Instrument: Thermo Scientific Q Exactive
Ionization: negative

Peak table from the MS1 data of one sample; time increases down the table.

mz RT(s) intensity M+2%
312.908 216 1.6e5 52
152.884 216 1.3e5 -
142.917 217 3.1e5 -
140.919 217 3.1e5 -
95.980 217 1.8e5 -
99.006 217 2.1e5 -
158.126 217 1.6e5 -
150.887 217 1.3e5 -
74.962 217 1.3e5 -
268.930 218 1.2e5 -
91.030 219 1.8e5 -
270.928 220 1.1e5 -
281.248 221 1.6e5 -
295.609 222 5.8e5 -
82.030 222 2.0e5 -
109.041 222 3.3e5 -
91.030 222 2.4e5 -
107.036 222 1.7e5 -
132.057 222 1.6e5 -
124.052 222 1.4e5 -
82.041 222 1.3e5 -
120.057 222 1.2e5 -
134.036 222 1.1e5 -
87.045 223 9.2e5 -
98.949 223 3.0e5 -
155.108 223 1.7e5 -
119.947 224 1.7e5 -
100.946 224 1.1e5 -
159.030 224 6.5e5 -
135.971 224 8.1e5 -
105.960 224 1.5e5 -
105.046 225 3.4e5 -
190.007 225 2.3e5 -
153.982 225 1.6e5 -
122.976 225 1.4e5 -
161.009 226 8.5e5 -
119.976 226 4.5e5 -
224.981 226 3.5e5 -
166.015 226 1.7e5 -
293.176 226 1.4e5 -
208.986 226 2.2e5 -
192.078 226 1.5e5 -
226.978 226 1.1e5 -
160.040 227 1.8e5 -
179.035 227 5.2e5 -
288.619 227 1.2e5 -
264.008 227 2.9e5 -
107.050 227 1.5e5 -
284.267 228 1.5e5 -
192.082 228 1.4e5 -
130.066 228 3.6e5 -
162.112 228 1.3e5 -
157.999 229 1.4e5 -
163.076 229 1.9e5 -
145.077 229 1.8e5 -
185.075 229 1.3e5 -
333.091 229 9.4e5 -
116.929 229 3.7e5 -
369.068 229 3.0e5 35
186.103 229 1.5e5 -
510.253 229 1.4e5 -
141.020 229 1.4e5 -
116.004 229 1.3e5 -
365.117 230 1.7e5 -
218.082 230 1.5e5 -
158.124 230 1.2e5 -
192.049 230 4.5e5 -
81.046 231 3.7e5 -
205.160 231 1.3e5 -
149.061 231 2.4e5 -
172.040 231 1.4e5 -
486.124 232 2.6e5 -
115.007 232 2.1e5 -
223.997 232 2.8e5 -
175.124 233 1.8e5 -
381.192 233 2.1e5 -
200.075 234 1.4e5 -
180.030 234 1.4e5 -
208.044 235 1.2e5 -
555.273 235 8.0e5 -
498.289 235 4.3e5 -
349.086 236 2.4e5 -
422.162 236 4.7e5 -
496.274 237 1.5e5 -
129.092 237 8.1e5 -
507.272 237 3.2e5 -
177.040 240 3.3e5 -
158.127 242 1.1e5 -
187.134 242 1.2e5 -
265.075 243 9.5e5 -
267.090 243 4.2e5 -
215.015 243 1.6e5 -
329.483 244 2.9e5 -
330.481 244 2.3e5 -
467.156 244 1.3e5 -
331.480 244 1.3e5 -
327.486 244 1.3e5 -
334.252 244 1.2e5 -
357.981 244 1.1e5 -
144.970 244 5.8e5 -
